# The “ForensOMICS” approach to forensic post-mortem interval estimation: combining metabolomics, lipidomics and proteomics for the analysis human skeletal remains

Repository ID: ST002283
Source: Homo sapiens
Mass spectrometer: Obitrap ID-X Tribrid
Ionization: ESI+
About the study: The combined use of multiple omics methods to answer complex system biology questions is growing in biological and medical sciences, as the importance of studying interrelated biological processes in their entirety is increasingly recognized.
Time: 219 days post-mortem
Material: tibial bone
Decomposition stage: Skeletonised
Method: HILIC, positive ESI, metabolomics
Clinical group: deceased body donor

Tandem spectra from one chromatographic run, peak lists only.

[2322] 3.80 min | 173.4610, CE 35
n,m/z (Th),RA
1,61.688,100
2,67.290,88
3,99.718,86
4,109.231,88
5,127.929,77

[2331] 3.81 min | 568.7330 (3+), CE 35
n,m/z (Th),RA
1,171.787,10
2,173.461,100
3,177.111,23
4,199.169,10
5,213.313,10
6,236.728,10
7,246.404,10
8,274.182,10
9,322.198,11
10,350.045,12
11,364.451,12
12,551.449,26
13,1036.004,12
14,1048.734,11

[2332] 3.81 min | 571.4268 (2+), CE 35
n,m/z (Th),RA
1,117.090,15
2,129.482,15
3,133.085,100
4,156.250,18
5,173.456,79
6,173.466,74
7,177.111,44
8,221.138,24
9,241.154,16
10,309.191,21
11,487.156,18
12,493.963,17
13,523.742,19
14,586.520,20

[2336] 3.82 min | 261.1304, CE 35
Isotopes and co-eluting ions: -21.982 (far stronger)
n,m/z (Th),RA
1,97.039,67
2,133.978,63
3,222.121,69
4,224.894,65
5,261.130,100

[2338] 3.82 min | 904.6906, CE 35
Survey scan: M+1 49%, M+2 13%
n,m/z (Th),RA
1,103.014,31
2,130.841,36
3,133.085,100
4,136.953,34
5,139.031,37
6,141.942,35
7,191.886,47
8,195.016,40
9,230.900,44
10,235.127,47
11,449.527,46
12,499.316,54
13,741.599,51

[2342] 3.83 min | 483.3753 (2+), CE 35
n,m/z (Th),RA
1,119.052,23
2,120.776,25
3,133.085,100
4,135.452,30
5,151.377,31
6,171.188,34
7,173.461,88
8,177.111,51
9,202.433,36
10,277.183,38
11,283.175,59
12,334.613,50
13,343.292,39
14,503.306,40

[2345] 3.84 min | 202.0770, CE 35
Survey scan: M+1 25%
n,m/z (Th),RA
1,58.919,3
2,66.911,3
3,97.093,4
4,114.956,5
5,202.077,100

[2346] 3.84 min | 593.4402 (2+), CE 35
n,m/z (Th),RA
1,133.085,100
2,147.350,26
3,147.359,41
4,147.370,29
5,147.378,27
6,155.099,27
7,158.197,26
8,173.460,58
9,177.111,27
10,309.190,26
11,455.872,30
12,480.964,33
13,606.047,30
14,1135.930,27

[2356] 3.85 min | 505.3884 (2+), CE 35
n,m/z (Th),RA
1,133.085,100
2,136.075,21
3,173.465,19
4,177.111,42
5,199.124,20
6,221.137,22
7,315.866,12
8,341.340,15
9,362.221,30
10,362.723,16
11,503.307,17
12,547.329,24
13,591.360,13
14,599.873,12

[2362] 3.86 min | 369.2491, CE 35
n,m/z (Th),RA
1,64.945,11
2,92.895,12
3,94.055,11
4,97.039,25
5,97.880,11
6,133.087,12
7,136.061,11
8,167.117,34
9,233.773,12
10,295.716,13
11,304.336,12
12,309.216,19
13,353.789,13
14,369.249,100

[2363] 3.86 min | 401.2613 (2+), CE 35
n,m/z (Th),RA
1,89.059,62
2,133.085,70
3,165.734,42
4,171.743,43
5,173.457,100
6,173.465,61
7,177.112,52
8,184.823,44
9,195.938,44
10,197.565,52
11,236.752,49
12,356.177,55
13,506.808,60
14,618.378,58

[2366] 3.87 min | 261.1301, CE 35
n,m/z (Th),RA
1,93.999,62
2,123.941,48
3,142.186,47
4,146.156,52
5,146.880,45
6,147.110,47
7,197.945,44
8,261.131,100

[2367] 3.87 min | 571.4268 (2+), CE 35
n,m/z (Th),RA
1,117.091,15
2,133.085,100
3,134.089,12
4,173.459,65
5,173.469,16
6,177.111,42
7,221.137,14
8,254.122,12
9,255.285,12
10,283.175,13
11,563.416,18
12,609.380,12
13,746.175,12
14,816.114,13

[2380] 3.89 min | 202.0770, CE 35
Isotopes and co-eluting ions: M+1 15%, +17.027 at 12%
n,m/z (Th),RA
1,63.014,3
2,99.952,3
3,144.097,3
4,202.077,100

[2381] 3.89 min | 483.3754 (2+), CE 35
n,m/z (Th),RA
1,133.085,46
2,136.757,11
3,173.456,95
4,173.466,100
5,177.111,18
6,208.005,12
7,208.073,11
8,225.602,12
9,283.174,19
10,284.177,18
11,340.208,21
12,415.637,13
13,473.092,13
14,842.657,15

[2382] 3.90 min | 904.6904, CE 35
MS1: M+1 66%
n,m/z (Th),RA
1,113.145,57
2,131.079,53
3,133.085,92
4,138.152,56
5,140.893,67
6,162.198,65
7,192.143,68
8,371.917,84
9,397.314,81
10,790.382,100
11,888.669,89

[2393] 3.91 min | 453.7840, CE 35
n,m/z (Th),RA
1,86.096,68
2,89.059,86
3,322.233,59
4,395.361,100
5,411.666,60

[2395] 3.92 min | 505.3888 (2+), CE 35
n,m/z (Th),RA
1,133.085,100
2,173.456,47
3,173.465,75
4,177.111,51
5,221.137,23
6,309.190,18
7,362.221,34
8,496.877,17
9,503.307,28
10,547.332,21
11,591.358,22
12,635.379,15
13,652.406,17
14,679.408,24

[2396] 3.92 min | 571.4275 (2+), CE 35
n,m/z (Th),RA
1,117.090,13
2,133.085,100
3,173.455,53
4,173.466,66
5,177.111,55
6,221.137,23
7,233.817,12
8,282.030,13
9,428.263,19
10,428.760,13
11,437.980,14
12,527.596,14
13,636.971,14
14,785.497,14

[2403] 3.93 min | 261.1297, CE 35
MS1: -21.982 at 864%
n,m/z (Th),RA
1,61.963,19
2,78.979,24
3,103.899,22
4,177.888,22
5,261.130,100

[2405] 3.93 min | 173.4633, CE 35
n,m/z (Th),RA
1,65.011,95
2,67.963,89
3,70.026,89
4,88.085,100
5,96.007,97

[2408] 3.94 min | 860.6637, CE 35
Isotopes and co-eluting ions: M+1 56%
n,m/z (Th),RA
1,133.085,94
2,175.904,56
3,269.940,66
4,290.101,69
5,403.816,66
6,448.110,72
7,459.424,73
8,599.053,67
9,844.641,100

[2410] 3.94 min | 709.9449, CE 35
n,m/z (Th),RA
1,87.044,17
2,89.060,100
3,93.117,12
4,133.086,74
5,177.112,26
6,199.125,15
7,300.295,12
8,414.916,12
9,430.491,11
10,440.210,16
11,495.267,14
12,552.336,18
13,664.460,26
14,688.184,12

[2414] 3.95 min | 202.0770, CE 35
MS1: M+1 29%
n,m/z (Th),RA
1,68.939,3
2,73.984,3
3,81.001,4
4,96.089,3
5,114.956,4
6,146.070,6
7,192.127,3
8,202.077,100

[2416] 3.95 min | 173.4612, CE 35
n,m/z (Th),RA
1,51.250,52
2,51.735,49
3,52.659,46
4,58.807,61
5,69.232,58
6,70.057,56
7,75.403,47
8,82.099,56
9,87.379,63
10,97.312,51
11,173.464,100

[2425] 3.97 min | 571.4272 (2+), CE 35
n,m/z (Th),RA
1,133.085,71
2,134.088,11
3,173.461,100
4,177.111,44
5,221.137,19
6,225.046,11
7,297.192,14
8,299.196,11
9,341.341,14
10,346.879,11
11,390.170,12
12,447.396,12
13,563.418,16
14,900.077,13

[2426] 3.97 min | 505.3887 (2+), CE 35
n,m/z (Th),RA
1,133.085,89
2,163.102,11
3,173.463,100
4,177.111,41
5,195.122,15
6,199.125,16
7,221.138,22
8,242.069,11
9,336.209,14
10,346.851,15
11,362.221,42
12,503.305,21
13,547.330,20
14,676.938,13

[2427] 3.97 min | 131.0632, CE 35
n,m/z (Th),RA
1,53.060,4
2,61.967,4
3,72.998,5
4,86.060,16
5,88.021,39
6,89.115,12
7,90.038,4
8,131.063,100

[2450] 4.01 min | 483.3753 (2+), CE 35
n,m/z (Th),RA
1,133.085,100
2,140.704,33
3,142.854,32
4,147.299,30
5,159.763,31
6,173.463,43
7,177.112,53
8,185.846,32
9,244.386,37
10,283.174,56
11,283.573,36
12,340.209,90
13,449.919,43
14,893.346,41

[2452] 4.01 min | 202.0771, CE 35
n,m/z (Th),RA
1,69.066,3
2,78.014,3
3,107.937,3
4,153.941,3
5,159.091,4
6,202.077,100

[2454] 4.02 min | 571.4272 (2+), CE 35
n,m/z (Th),RA
1,117.090,17
2,133.085,100
3,173.464,37
4,177.111,61
5,199.626,19
6,221.137,19
7,228.924,14
8,246.914,14
9,263.961,16
10,428.760,16
11,436.774,17
12,437.275,15
13,563.416,24
14,861.665,16

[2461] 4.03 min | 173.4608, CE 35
n,m/z (Th),RA
1,51.412,25
2,55.442,28
3,57.637,24
4,61.408,29
5,65.469,24
6,70.912,28
7,71.716,27
8,86.480,26
9,88.992,28
10,92.057,26
11,94.322,27
12,169.711,29
13,173.460,100

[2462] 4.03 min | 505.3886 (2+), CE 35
n,m/z (Th),RA
1,133.085,100
2,173.459,23
3,177.111,49
4,199.124,17
5,243.150,12
6,362.221,42
7,488.865,14
8,547.335,19
9,591.353,18
10,605.124,15
11,611.207,14
12,621.316,13
13,626.782,13
14,873.391,14

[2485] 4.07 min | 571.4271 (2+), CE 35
n,m/z (Th),RA
1,133.085,100
2,173.457,81
3,173.468,37
4,177.111,35
5,206.910,14
6,221.138,37
7,332.479,14
8,365.652,16
9,371.226,16
10,431.323,14
11,503.957,15
12,510.764,15
13,525.399,14
14,865.546,16

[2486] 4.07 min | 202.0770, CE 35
n,m/z (Th),RA
1,57.013,3
2,64.037,3
3,159.091,18
4,202.077,100

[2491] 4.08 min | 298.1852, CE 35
n,m/z (Th),RA
1,87.043,100
2,90.890,39
3,143.888,43
4,159.967,41
5,238.008,42

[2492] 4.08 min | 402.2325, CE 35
n,m/z (Th),RA
1,64.007,85
2,72.904,82
3,89.059,87
4,187.987,100
5,319.115,95

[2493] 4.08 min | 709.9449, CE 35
n,m/z (Th),RA
1,87.044,20
2,89.060,100
3,115.081,9
4,133.086,48
5,177.113,18
6,203.856,9
7,221.139,12
8,414.736,10
9,414.922,10
10,496.270,17
11,521.879,10
12,616.888,12

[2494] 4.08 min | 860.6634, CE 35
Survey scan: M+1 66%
n,m/z (Th),RA
1,116.883,41
2,118.103,38
3,131.121,44
4,132.940,48
5,133.085,100
6,300.908,54
7,359.405,58
8,529.038,60
9,570.208,63
10,574.818,65
11,844.638,75

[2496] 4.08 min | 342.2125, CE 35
n,m/z (Th),RA
1,87.044,100
2,93.048,59
3,242.762,69
4,324.765,65
5,331.788,73

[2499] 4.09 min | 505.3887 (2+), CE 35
n,m/z (Th),RA
1,133.085,100
2,173.459,31
3,177.111,36
4,181.948,12
5,199.124,27
6,202.574,13
7,221.138,30
8,240.431,14
9,274.751,14
10,357.817,16
11,362.221,43
12,385.368,17
13,547.333,30
14,620.633,16

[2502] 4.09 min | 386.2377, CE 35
n,m/z (Th),RA
1,65.044,71
2,87.080,69
3,215.104,60
4,232.201,62
5,246.898,62
6,299.253,72
7,325.328,100

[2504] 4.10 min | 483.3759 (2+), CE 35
n,m/z (Th),RA
1,133.085,19
2,173.460,100
3,173.529,7
4,262.928,7
5,278.404,7
6,283.174,10
7,290.563,6
8,331.426,9
9,332.010,7
10,333.918,7
11,340.208,11
12,399.127,7
13,496.363,8
14,516.040,7

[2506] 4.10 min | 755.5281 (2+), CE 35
n,m/z (Th),RA
1,133.085,100
2,147.353,49
3,147.362,65
4,147.371,58
5,147.380,39
6,173.460,86
7,210.183,35
8,295.449,35
9,354.973,38
10,361.084,41
11,453.116,37
12,556.711,38
13,961.387,41
14,1114.255,36

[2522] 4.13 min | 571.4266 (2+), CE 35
n,m/z (Th),RA
1,133.085,32
2,134.088,7
3,173.454,13
4,173.463,100
5,177.111,18
6,273.490,7
7,284.701,7
8,323.944,7
9,428.764,11
10,563.412,7
11,601.287,8
12,797.070,8
13,803.479,10
14,966.329,8

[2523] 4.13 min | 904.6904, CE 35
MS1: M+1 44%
n,m/z (Th),RA
1,100.066,37
2,101.003,41
3,109.975,38
4,113.083,45
5,133.085,76
6,252.164,54
7,300.280,67
8,409.050,70
9,412.798,62
10,515.529,80
11,575.052,64
12,802.453,65
13,887.635,82
14,888.656,100

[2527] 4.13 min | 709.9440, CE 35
n,m/z (Th),RA
1,87.044,44
2,89.060,100
3,125.899,13
4,133.086,39
5,177.112,24
6,221.139,19
7,238.103,13
8,325.927,13
9,371.384,13
10,496.273,20
11,591.600,13
12,664.463,17

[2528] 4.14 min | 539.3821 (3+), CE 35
n,m/z (Th),RA
1,157.316,9
2,157.771,8
3,172.139,9
4,173.454,18
5,173.463,100
6,177.112,18
7,200.187,8
8,221.138,9
9,297.884,10
10,309.921,10
11,776.951,12
12,868.629,12
13,877.355,10
14,1306.698,10

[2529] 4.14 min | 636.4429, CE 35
n,m/z (Th),RA
1,87.044,46
2,89.059,100
3,133.085,93
4,177.112,52
5,215.025,26
6,339.692,28

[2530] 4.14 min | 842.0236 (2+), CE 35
n,m/z (Th),RA
1,147.347,48
2,147.355,99
3,147.365,78
4,147.373,69
5,147.382,61
6,173.463,100
7,261.558,48
8,292.667,49
9,323.732,60
10,330.928,55
11,495.169,50
12,604.011,54
13,676.776,48
14,1204.873,52

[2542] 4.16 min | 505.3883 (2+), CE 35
n,m/z (Th),RA
1,133.085,100
2,147.349,21
3,147.359,26
4,147.369,24
5,173.461,27
6,177.111,49
7,199.124,22
8,221.137,39
9,362.221,26
10,503.300,20
11,547.329,19
12,627.923,18
13,635.381,20
14,679.407,21

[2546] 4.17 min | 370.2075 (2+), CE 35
n,m/z (Th),RA
1,121.064,45
2,127.218,15
3,147.360,15
4,165.091,28
5,173.463,57
6,177.906,17
7,189.797,24
8,218.683,20
9,224.856,18
10,227.127,100
11,351.194,21
12,371.977,20
13,445.171,19
14,452.837,22

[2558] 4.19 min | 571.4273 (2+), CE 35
n,m/z (Th),RA
1,133.085,100
2,134.089,15
3,173.461,27
4,177.111,42
5,199.124,15
6,221.139,14
7,265.126,11
8,376.648,11
9,563.414,15
10,563.914,13
11,574.381,12
12,680.411,15
13,949.716,16
14,1098.799,11

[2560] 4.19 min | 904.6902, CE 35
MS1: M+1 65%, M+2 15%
n,m/z (Th),RA
1,105.888,40
2,108.084,42
3,127.881,47
4,133.073,49
5,133.085,100
6,151.944,50
7,169.062,51
8,287.710,60
9,292.272,61
10,560.214,69

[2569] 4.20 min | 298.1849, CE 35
n,m/z (Th),RA
1,59.959,100
2,87.044,98
3,135.938,81
4,167.868,78

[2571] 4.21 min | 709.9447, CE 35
n,m/z (Th),RA
1,87.044,25
2,88.059,11
3,89.060,100
4,89.108,11
5,113.960,11
6,133.086,54
7,140.899,14
8,177.113,33
9,423.170,13
10,496.271,14
11,552.333,17
12,663.451,13
13,664.461,15

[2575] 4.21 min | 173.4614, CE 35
n,m/z (Th),RA
1,61.907,93
2,81.024,100
3,126.099,91
4,137.065,98

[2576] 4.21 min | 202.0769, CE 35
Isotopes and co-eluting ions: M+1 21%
n,m/z (Th),RA
1,84.080,4
2,116.008,4
3,148.823,4
4,202.077,100

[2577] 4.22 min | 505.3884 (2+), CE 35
n,m/z (Th),RA
1,133.085,100
2,173.462,25
3,177.111,52
4,218.653,15
5,221.137,28
6,329.080,15
7,362.222,25
8,393.608,13
9,397.772,13
10,503.306,25
11,564.360,22
12,591.354,17
13,695.432,15
14,747.928,15

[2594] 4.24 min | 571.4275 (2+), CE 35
n,m/z (Th),RA
1,117.090,14
2,133.085,100
3,134.089,13
4,173.460,29
5,177.111,43
6,199.124,17
7,221.137,20
8,231.090,14
9,494.973,13
10,563.415,15
11,591.215,13
12,786.493,14
13,938.899,14
14,1107.633,13

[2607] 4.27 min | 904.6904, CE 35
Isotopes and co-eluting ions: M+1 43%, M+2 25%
n,m/z (Th),RA
1,102.907,42
2,109.016,35
3,127.023,47
4,133.085,100
5,182.093,60
6,230.141,65
7,339.866,78
8,343.829,71
9,350.053,67
10,377.730,63
11,399.128,70
12,561.133,68
13,610.916,64
14,778.189,68

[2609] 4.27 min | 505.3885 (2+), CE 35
n,m/z (Th),RA
1,133.085,100
2,173.461,75
3,177.111,56
4,199.125,23
5,221.137,62
6,362.221,50
7,362.721,24
8,387.365,21
9,502.503,23
10,503.306,25
11,547.329,22
12,585.224,22
13,655.531,21
14,684.853,20

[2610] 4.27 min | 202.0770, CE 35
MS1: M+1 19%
n,m/z (Th),RA
1,65.042,3
2,65.074,3
3,73.005,3
4,80.054,3
5,101.059,3
6,102.091,3
7,114.956,4
8,202.077,100

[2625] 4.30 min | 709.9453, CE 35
n,m/z (Th),RA
1,87.044,29
2,89.060,100
3,104.010,10
4,133.086,69
5,177.112,28
6,186.024,11
7,427.781,11
8,481.743,11
9,495.270,16
10,606.246,13
11,608.396,14
12,664.457,15

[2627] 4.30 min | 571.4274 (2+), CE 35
n,m/z (Th),RA
1,133.085,100
2,134.088,12
3,173.464,38
4,177.112,42
5,183.344,12
6,221.138,17
7,239.147,16
8,428.763,18
9,450.733,14
10,563.417,24
11,636.384,12
12,691.138,13
13,817.077,12
14,905.698,13

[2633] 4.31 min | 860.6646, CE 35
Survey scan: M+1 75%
n,m/z (Th),RA
1,95.039,37
2,105.079,43
3,107.014,42
4,108.008,41
5,133.085,94
6,150.841,54
7,153.002,53
8,199.178,63
9,247.192,69
10,288.106,66
11,728.978,79
12,844.644,100
13,855.806,81

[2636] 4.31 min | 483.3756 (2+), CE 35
n,m/z (Th),RA
1,133.085,100
2,147.344,49
3,147.356,51
4,147.365,52
5,147.375,37
6,151.427,31
7,173.462,56
8,177.111,52
9,221.137,37
10,265.261,31
11,283.175,50
12,289.484,32
13,340.209,50
14,757.317,33

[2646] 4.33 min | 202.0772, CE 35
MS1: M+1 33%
n,m/z (Th),RA
1,73.083,3
2,114.956,4
3,154.848,3
4,156.163,3
5,202.077,100

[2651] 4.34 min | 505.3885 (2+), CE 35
n,m/z (Th),RA
1,133.085,100
2,173.459,23
3,177.111,57
4,188.780,11
5,199.125,44
6,237.595,12
7,362.221,59
8,389.454,14
9,459.573,14
10,564.360,13
11,573.909,11
12,574.478,16
13,922.738,13
14,924.047,13

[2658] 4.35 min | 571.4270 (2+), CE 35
n,m/z (Th),RA
1,117.090,7
2,133.085,44
3,134.089,7
4,173.461,100
5,177.111,22
6,199.124,10
7,205.093,7
8,218.314,7
9,221.137,12
10,299.042,6
11,335.661,7
12,428.763,12
13,591.357,7
14,949.723,10

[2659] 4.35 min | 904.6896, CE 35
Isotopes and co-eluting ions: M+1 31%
n,m/z (Th),RA
1,96.047,26
2,118.023,35
3,133.085,100
4,143.161,49
5,182.174,45
6,186.859,46
7,334.844,64
8,355.098,53
9,596.185,55
10,806.606,81
11,837.444,62
12,888.671,88

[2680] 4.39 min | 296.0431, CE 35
n,m/z (Th),RA
1,58.894,4
2,71.899,4
3,116.052,4
4,128.016,4
5,135.981,4
6,167.097,4
7,180.924,4
8,198.000,100
9,207.995,8
10,221.016,22
11,267.004,17

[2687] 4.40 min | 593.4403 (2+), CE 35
n,m/z (Th),RA
1,110.484,8
2,112.312,8
3,124.853,7
4,133.085,33
5,159.943,10
6,173.462,100
7,177.111,11
8,229.259,9
9,248.736,10
10,342.281,11
11,493.862,12
12,515.927,13
13,571.095,14
14,729.761,14

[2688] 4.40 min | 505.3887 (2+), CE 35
n,m/z (Th),RA
1,133.086,100
2,147.356,70
3,147.366,85
4,147.375,66
5,173.214,50
6,173.460,95
7,177.111,81
8,283.946,53
9,313.785,57
10,385.456,51
11,453.612,61
12,563.342,59
13,569.527,52
14,703.268,58

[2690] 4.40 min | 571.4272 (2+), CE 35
n,m/z (Th),RA
1,133.085,100
2,134.088,13
3,173.461,56
4,177.112,42
5,221.138,38
6,231.138,14
7,258.857,14
8,394.905,17
9,563.413,18
10,581.224,15
11,705.192,15
12,949.716,16
13,972.531,14
14,993.746,23

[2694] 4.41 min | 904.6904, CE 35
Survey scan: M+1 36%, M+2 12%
n,m/z (Th),RA
1,93.909,38
2,119.960,67
3,133.085,82
4,177.111,84
5,217.020,83
6,218.770,79
7,285.904,84
8,334.148,80
9,482.135,92
10,559.301,100

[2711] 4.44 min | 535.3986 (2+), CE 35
n,m/z (Th),RA
1,133.085,40
2,152.221,20
3,173.462,100
4,177.112,40
5,221.137,23
6,257.447,19
7,261.113,20
8,269.234,25
9,270.547,20
10,282.208,22
11,287.765,20
12,438.207,24
13,519.832,27
14,533.037,24

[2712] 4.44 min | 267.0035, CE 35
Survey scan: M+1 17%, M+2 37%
n,m/z (Th),RA
1,69.036,59
2,98.984,100
3,164.848,54
4,198.000,81

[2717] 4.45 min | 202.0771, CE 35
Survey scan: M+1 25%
n,m/z (Th),RA
1,99.921,3
2,101.133,4
3,111.859,3
4,202.077,100

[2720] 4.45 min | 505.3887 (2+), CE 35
n,m/z (Th),RA
1,133.085,79
2,170.360,12
3,173.458,100
4,173.467,21
5,177.111,43
6,362.221,45
7,362.723,31
8,407.923,18
9,448.078,12
10,459.277,14
11,503.306,20
12,547.333,18
13,608.383,19
14,670.550,16

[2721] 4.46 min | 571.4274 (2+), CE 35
n,m/z (Th),RA
1,133.085,100
2,173.455,47
3,173.465,89
4,177.111,40
5,193.027,15
6,221.137,30
7,227.062,14
8,243.151,20
9,265.164,17
10,369.866,17
11,385.365,17
12,555.415,14
13,784.490,17
14,889.443,16

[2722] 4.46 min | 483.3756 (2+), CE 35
n,m/z (Th),RA
1,133.085,42
2,173.461,37
3,177.111,29
4,199.998,14
5,207.995,20
6,209.994,68
7,212.165,16
8,238.043,28
9,239.033,62
10,240.041,100
11,283.174,18
12,340.709,13
13,390.938,14
14,715.303,14

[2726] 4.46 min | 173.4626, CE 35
n,m/z (Th),RA
1,56.964,79
2,114.960,98
3,114.988,97
4,127.860,77
5,145.878,100
6,164.185,83

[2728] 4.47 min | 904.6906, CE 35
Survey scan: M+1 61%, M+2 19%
n,m/z (Th),RA
1,103.138,40
2,108.088,37
3,110.945,37
4,126.866,54
5,133.085,100
6,177.111,56
7,240.199,55
8,247.957,58
9,269.705,55
10,308.745,63
11,441.242,59
12,701.688,66
13,752.360,66
14,806.431,69

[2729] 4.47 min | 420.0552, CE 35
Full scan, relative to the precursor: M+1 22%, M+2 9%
n,m/z (Th),RA
1,89.059,26
2,138.992,31
3,140.990,90
4,188.807,15
5,199.998,54
6,200.091,15
7,207.996,14
8,209.994,100
9,238.043,26
10,239.033,29
11,240.040,78
12,286.946,14
13,383.002,15

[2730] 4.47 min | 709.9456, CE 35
n,m/z (Th),RA
1,87.044,28
2,89.060,100
3,117.060,9
4,133.086,69
5,177.113,28
6,221.139,12
7,356.177,11
8,433.664,10
9,495.270,12
10,496.272,26
11,552.334,12
12,608.394,11
13,609.772,11
14,664.459,24

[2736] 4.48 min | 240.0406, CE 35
n,m/z (Th),RA
1,102.968,32
2,140.990,57
3,199.998,100
4,227.840,31

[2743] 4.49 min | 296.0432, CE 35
n,m/z (Th),RA
1,58.912,5
2,59.081,6
3,60.003,5
4,89.949,5
5,102.960,5
6,116.052,6
7,142.815,5
8,198.000,100
9,221.016,27
10,267.003,16

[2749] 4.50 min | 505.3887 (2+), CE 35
n,m/z (Th),RA
1,133.085,100
2,173.464,37
3,177.111,32
4,199.125,22
5,221.137,44
6,265.903,13
7,270.483,13
8,318.194,14
9,351.598,14
10,454.994,13
11,474.863,12
12,591.358,21
13,636.487,15
14,828.547,16

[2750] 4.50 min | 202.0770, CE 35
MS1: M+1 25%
n,m/z (Th),RA
1,56.986,4
2,100.075,4
3,124.080,4
4,159.103,4
5,202.077,100

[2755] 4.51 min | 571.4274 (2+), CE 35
n,m/z (Th),RA
1,133.085,100
2,134.089,13
3,173.458,36
4,173.467,18
5,177.111,44
6,221.138,36
7,239.147,16
8,265.164,15
9,268.808,14
10,503.306,13
11,563.412,15
12,785.500,14
13,908.167,13
14,998.134,13
